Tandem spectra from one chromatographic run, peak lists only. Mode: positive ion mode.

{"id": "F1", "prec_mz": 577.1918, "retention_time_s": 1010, "mz": [575.3258, 559.1964, 558.3237, 558.1177, 557.4230, 539.4674, 535.3165, 533.0817, 519.3511, 463.0050, 406.1477, 405.1651, 394.1743, 393.0704, 380.3275, 322.8980, 319.2918, 313.2787, 281.1583, 265.1140, 238.0530, 199.0219], "y": [999, 64, 42, 44, 109, 59, 49, 45, 45, 44, 37, 73, 68, 117, 43, 37, 46, 58, 54, 80, 48, 52]}

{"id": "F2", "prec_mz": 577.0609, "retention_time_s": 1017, "mz": [575.3051, 560.5549, 560.3076, 559.3232, 558.3305, 557.4628, 530.2908, 490.8108, 420.3659, 405.1734, 393.1746, 378.1781, 356.0218, 339.2008, 324.2135, 321.1147, 319.2137, 318.9694, 313.1610, 297.2766, 265.2915, 240.9738], "y": [999, 35, 54, 61, 49, 85, 52, 37, 47, 122, 126, 38, 41, 59, 38, 48, 49, 35, 53, 54, 77, 48]}

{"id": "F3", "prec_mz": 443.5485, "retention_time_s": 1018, "mz": [427.1210, 425.2471, 422.1615, 421.8303, 412.6876, 399.2074, 398.2704, 397.9321, 397.2644, 397.0580, 374.2419, 365.0531, 341.1815, 337.0882, 335.0447, 329.0494, 318.1473, 301.1736, 273.9903, 271.1215, 261.0270, 244.0389], "y": [416, 514, 222, 186, 216, 249, 365, 309, 361, 389, 199, 201, 184, 481, 253, 265, 495, 261, 200, 260, 999, 210]}

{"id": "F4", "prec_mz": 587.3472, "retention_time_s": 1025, "mz": [531.2766, 530.3152, 512.0531, 476.3307, 475.2493, 474.2989, 390.9594, 335.1421], "y": [194, 999, 21, 31, 144, 429, 20, 137]}

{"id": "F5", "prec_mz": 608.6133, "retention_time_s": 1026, "mz": [589.3847, 577.4249, 576.4287, 564.2896, 553.1834, 552.1720, 551.3026, 547.4259, 529.4447, 519.4835, 515.8033, 463.3063, 417.3658, 414.9906, 354.9933, 354.7375, 354.2918, 343.1156, 325.0404, 284.9215, 268.8823, 249.1476], "y": [205, 519, 211, 267, 188, 194, 176, 797, 381, 934, 196, 692, 243, 386, 999, 199, 247, 195, 264, 421, 312, 205]}

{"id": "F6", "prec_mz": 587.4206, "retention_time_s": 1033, "mz": [569.3218, 568.1806, 561.3032, 553.1803, 543.2540, 532.3036, 531.4697, 531.2311, 530.2844, 503.2403, 501.1680, 485.1468, 475.3375, 474.3398, 473.3354, 427.2518, 419.0844, 403.1075, 395.3032, 342.0431, 335.1685, 279.8661], "y": [165, 69, 69, 57, 82, 72, 101, 126, 999, 96, 91, 69, 220, 341, 77, 59, 71, 95, 76, 58, 118, 54]}

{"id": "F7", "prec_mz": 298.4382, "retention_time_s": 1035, "mz": [280.9081, 280.0430, 278.9553, 262.0008, 254.2419, 253.0468, 248.0546, 182.0606, 181.0497, 180.0105, 153.0441, 142.9594], "y": [30, 999, 33, 21, 46, 25, 21, 23, 66, 547, 59, 25]}

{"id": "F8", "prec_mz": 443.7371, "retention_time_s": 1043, "mz": [427.0872, 423.2424, 422.2717, 403.3655, 401.7718, 400.0909, 399.1670, 374.9243, 374.1835, 363.1156, 356.3342, 355.1801, 344.1726, 337.1392, 335.1464, 318.1141, 315.1780, 300.2406, 263.1199, 262.0823, 261.0990, 173.0786], "y": [768, 321, 288, 257, 260, 283, 276, 297, 441, 253, 248, 245, 340, 480, 311, 999, 420, 238, 249, 619, 958, 255]}

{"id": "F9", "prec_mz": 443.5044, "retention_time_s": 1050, "mz": [428.0923, 427.2606, 426.3938, 424.3419, 422.7690, 399.0101, 389.1391, 374.2366, 361.2150, 344.0640, 330.0840, 318.1475, 315.1641, 301.1048, 291.2093, 276.7798, 271.0897, 262.1084, 261.0390, 230.0457, 216.8031, 213.0506], "y": [260, 357, 310, 390, 333, 328, 246, 228, 203, 415, 220, 679, 302, 263, 302, 221, 204, 402, 999, 288, 209, 217]}

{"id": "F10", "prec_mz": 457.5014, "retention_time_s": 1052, "mz": [449.8044, 449.2516, 421.6942, 408.6926, 408.2952, 407.2562, 401.2101, 400.1978, 393.1750, 339.0727, 335.1183, 331.2024, 330.1443, 329.6537, 329.1627, 328.1736, 320.0503, 316.7153, 315.1170, 310.8202, 281.2518, 261.0826], "y": [258, 999, 308, 213, 330, 228, 381, 183, 284, 193, 256, 185, 447, 282, 552, 469, 356, 213, 190, 190, 181, 430]}

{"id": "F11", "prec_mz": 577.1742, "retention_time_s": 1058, "mz": [575.3112, 560.4581, 557.3109, 551.2001, 534.2313, 507.2346, 503.2957, 405.1711, 394.1969, 393.1205, 337.1450, 323.2597, 321.2445, 313.1679, 287.2402, 265.2305, 264.1781, 263.2406, 247.1530, 245.2050, 238.9313, 189.0694], "y": [999, 95, 91, 82, 104, 76, 96, 334, 74, 134, 74, 68, 100, 93, 91, 170, 73, 107, 90, 87, 262, 76]}

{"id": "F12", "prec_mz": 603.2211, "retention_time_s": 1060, "mz": [601.4944, 586.2281, 585.3925, 584.4315, 577.3921, 575.4414, 557.8422, 557.3160, 545.3491, 529.4385, 527.4860, 510.5701, 504.2741, 438.7608, 413.4869, 343.2726, 319.2931, 317.1172, 265.2233, 263.2139, 247.1902, 245.2021], "y": [173, 174, 348, 226, 163, 251, 300, 374, 339, 559, 280, 240, 305, 203, 250, 167, 299, 208, 999, 190, 544, 186]}

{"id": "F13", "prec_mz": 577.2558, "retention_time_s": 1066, "mz": [575.3431, 571.3346, 566.5842, 559.3158, 557.5723, 553.1653, 552.1880, 527.3411, 519.8657, 519.3031, 502.4343, 501.3227, 450.4120, 448.4905, 405.0629, 367.1799, 339.2672, 337.1965, 319.2089, 265.1705, 247.1839, 205.1414], "y": [999, 173, 119, 155, 164, 131, 186, 131, 137, 145, 146, 191, 131, 165, 223, 112, 122, 156, 235, 294, 160, 193]}

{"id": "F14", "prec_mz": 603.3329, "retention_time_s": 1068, "mz": [601.3947, 594.2792, 585.6077, 579.5107, 578.4308, 558.6780, 546.4659, 546.1486, 542.9786, 532.6790, 527.3872, 523.3579, 493.1696, 417.2453, 387.3322, 339.2926, 321.2590, 319.3017, 310.9918, 265.2280, 260.1780, 247.2002], "y": [113, 252, 139, 119, 149, 161, 216, 173, 147, 121, 208, 155, 156, 139, 133, 135, 135, 180, 142, 999, 141, 237]}

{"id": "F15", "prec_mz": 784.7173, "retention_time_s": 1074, "mz": [773.2704, 765.5543, 763.8349, 742.2999, 740.0219, 737.5651, 737.0643, 726.1797, 680.2213, 675.4594, 668.4485, 666.2720, 603.4237, 601.3987, 599.2419, 598.4199, 529.2469, 520.2094, 502.2357, 501.2718, 486.1155, 423.0935], "y": [344, 417, 539, 344, 429, 495, 454, 560, 370, 325, 328, 394, 358, 512, 411, 666, 604, 324, 999, 419, 318, 336]}

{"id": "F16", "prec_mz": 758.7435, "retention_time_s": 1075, "mz": [746.3669, 744.5263, 740.8633, 739.0845, 738.6935, 724.8658, 717.2725, 714.3073, 664.9298, 664.2947, 613.1476, 603.3548, 575.4562, 523.4818, 504.3164, 503.3505, 502.2316, 501.3939, 477.2226, 476.2415, 475.3756, 303.1491], "y": [345, 633, 346, 434, 435, 372, 420, 294, 279, 330, 290, 367, 526, 408, 281, 999, 362, 361, 450, 289, 363, 296]}

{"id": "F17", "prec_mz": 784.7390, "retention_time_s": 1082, "mz": [780.3654, 768.0197, 763.8747, 762.7711, 759.9521, 753.5352, 753.0559, 751.4283, 750.3031, 741.0911, 740.4290, 737.5590, 720.7405, 698.9865, 678.3657, 613.1469, 607.1163, 600.4492, 599.3882, 529.4414, 515.0551, 502.1601], "y": [259, 406, 325, 365, 382, 872, 450, 385, 477, 640, 256, 299, 444, 356, 288, 334, 247, 294, 999, 368, 247, 344]}

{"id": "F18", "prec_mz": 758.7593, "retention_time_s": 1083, "mz": [756.6462, 756.3106, 755.3287, 754.0980, 741.3057, 740.4276, 740.0850, 734.8342, 717.3079, 716.3311, 715.3078, 714.3365, 711.1149, 710.0305, 699.5219, 626.6469, 602.3594, 588.1476, 503.2934, 429.0009, 354.9894, 266.8864], "y": [306, 564, 409, 615, 402, 690, 368, 381, 462, 438, 519, 469, 571, 333, 408, 359, 336, 398, 383, 999, 369, 375]}

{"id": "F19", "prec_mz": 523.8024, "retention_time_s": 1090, "mz": [506.3696, 506.1265, 505.1292, 503.5580, 503.0413, 502.4315, 501.7651, 501.2838, 497.8037, 483.0859, 482.4086, 477.1962, 448.4418, 446.1471, 444.9205, 437.0872, 339.1752, 285.2162, 281.1710, 223.2404, 214.0220, 207.2338], "y": [611, 927, 503, 335, 999, 356, 573, 361, 509, 355, 415, 686, 569, 595, 367, 791, 530, 658, 366, 420, 713, 517]}

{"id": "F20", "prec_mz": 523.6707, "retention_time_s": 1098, "mz": [505.9818, 505.1772, 502.1868, 500.1959, 490.0096, 483.4287, 481.3183, 477.8545, 477.3913, 467.5532, 467.0547, 449.2095, 445.8819, 444.9874, 444.0131, 422.0842, 364.8394, 337.2406, 324.8364, 299.1782, 271.2112, 178.0183], "y": [329, 398, 367, 582, 286, 999, 316, 371, 563, 309, 309, 353, 559, 345, 609, 300, 492, 288, 303, 391, 547, 295]}

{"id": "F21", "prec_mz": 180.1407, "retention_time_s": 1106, "mz": [178.0843, 161.0245, 160.8288, 159.8430, 158.8681, 152.9902, 120.1047], "y": [105, 115, 32, 552, 999, 244, 151]}

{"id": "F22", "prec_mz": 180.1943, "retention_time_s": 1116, "mz": [163.0844, 160.8248, 159.9092, 158.9331, 155.8615, 153.0198, 148.0213, 123.0828, 119.9902], "y": [218, 670, 999, 230, 34, 42, 173, 87, 174]}

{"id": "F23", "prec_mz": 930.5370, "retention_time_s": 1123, "mz": [912.2103, 910.8079, 910.1754, 903.4603, 894.8227, 884.3323, 883.9090, 883.5102, 882.4937, 876.9077, 873.4909, 871.1465, 870.5092, 868.5955, 854.2977, 853.1470, 829.8071, 789.2407, 771.0602, 763.0844, 754.4292, 719.8670], "y": [330, 313, 469, 372, 519, 388, 509, 584, 999, 349, 332, 334, 303, 540, 316, 328, 300, 310, 293, 407, 303, 332]}

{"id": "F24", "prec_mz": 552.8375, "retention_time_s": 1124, "mz": [530.5342, 524.7235, 523.6375, 522.5900, 511.8348, 507.7937, 498.5061, 498.1513, 497.8847, 496.7743, 495.4157, 494.7388, 494.1196, 493.7645, 493.2914, 492.5977, 492.2175, 491.6740, 455.1615, 453.2344, 362.8823, 361.8507], "y": [172, 187, 219, 130, 127, 196, 192, 154, 183, 130, 117, 120, 302, 266, 340, 297, 165, 160, 166, 364, 137, 999]}

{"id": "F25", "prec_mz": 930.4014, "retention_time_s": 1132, "mz": [911.8982, 911.2141, 907.1880, 906.5531, 899.6232, 895.8343, 883.9897, 882.2017, 880.5051, 871.7412, 870.2256, 846.6095, 839.6806, 837.2407, 816.0220, 790.2760, 771.1782, 746.8032, 739.8362, 665.4907, 648.2623, 635.1195], "y": [758, 410, 605, 499, 416, 483, 999, 710, 398, 514, 664, 414, 657, 447, 443, 456, 426, 487, 508, 425, 444, 423]}

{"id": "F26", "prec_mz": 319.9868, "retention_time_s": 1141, "mz": [308.0833, 303.0682, 300.8477, 300.1680, 297.7289, 295.8250, 292.9002, 290.8965, 290.0574, 288.0669, 286.9723, 284.0531, 272.0219, 270.9393, 261.2405, 192.0041, 190.0103, 181.0335, 175.0334, 161.9495, 140.9908, 119.9559], "y": [39, 42, 60, 40, 784, 197, 58, 46, 999, 100, 121, 42, 113, 47, 48, 371, 117, 66, 51, 273, 62, 92]}

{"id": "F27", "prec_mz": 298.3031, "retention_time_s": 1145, "mz": [280.9421, 280.0487, 279.3101, 182.0020, 181.0257, 180.0537, 153.0870, 147.9909], "y": [106, 999, 92, 32, 62, 587, 30, 20]}

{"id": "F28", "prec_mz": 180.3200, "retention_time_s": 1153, "mz": [161.9589, 159.9593, 158.9229, 153.1490, 152.8346, 149.9589, 147.9299, 138.0534, 122.1149, 119.9833, 114.9589], "y": [218, 372, 301, 206, 193, 171, 188, 221, 308, 999, 126]}

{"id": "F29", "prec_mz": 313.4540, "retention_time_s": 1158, "mz": [311.7755, 310.2134, 297.1514, 296.8655, 295.8671, 295.2543, 294.9445, 291.1894, 283.9863, 280.1470, 272.7405, 272.0895, 265.9595, 257.1353, 255.9191, 249.8342, 201.8652, 161.0836, 151.0844, 137.1277, 123.0219, 121.1152], "y": [235, 194, 283, 245, 392, 208, 462, 218, 481, 299, 237, 219, 216, 999, 879, 546, 208, 209, 259, 665, 387, 309]}

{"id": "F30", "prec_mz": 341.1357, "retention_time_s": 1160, "mz": [329.3969, 322.7764, 322.1279, 306.0903, 297.9853, 295.8426, 295.1539, 294.0886, 293.7848, 279.0667, 277.1223, 263.8655, 261.7110, 257.1475, 247.1782, 239.9472, 237.1468, 193.0217, 160.9901, 152.9283, 123.0528, 109.0754], "y": [337, 151, 999, 188, 216, 240, 159, 236, 191, 247, 257, 141, 183, 139, 132, 253, 157, 148, 106, 155, 121, 440]}

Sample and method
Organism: Fungi
MS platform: amaZon X
Study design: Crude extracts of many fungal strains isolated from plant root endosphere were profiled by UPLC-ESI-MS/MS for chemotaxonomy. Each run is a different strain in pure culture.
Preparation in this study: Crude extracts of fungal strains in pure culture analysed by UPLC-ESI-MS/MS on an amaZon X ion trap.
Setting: root endosphere isolate
Method: UPLC-ESI-MS/MS, amaZon X
Material: crude extract of pure fungal culture
Dataset: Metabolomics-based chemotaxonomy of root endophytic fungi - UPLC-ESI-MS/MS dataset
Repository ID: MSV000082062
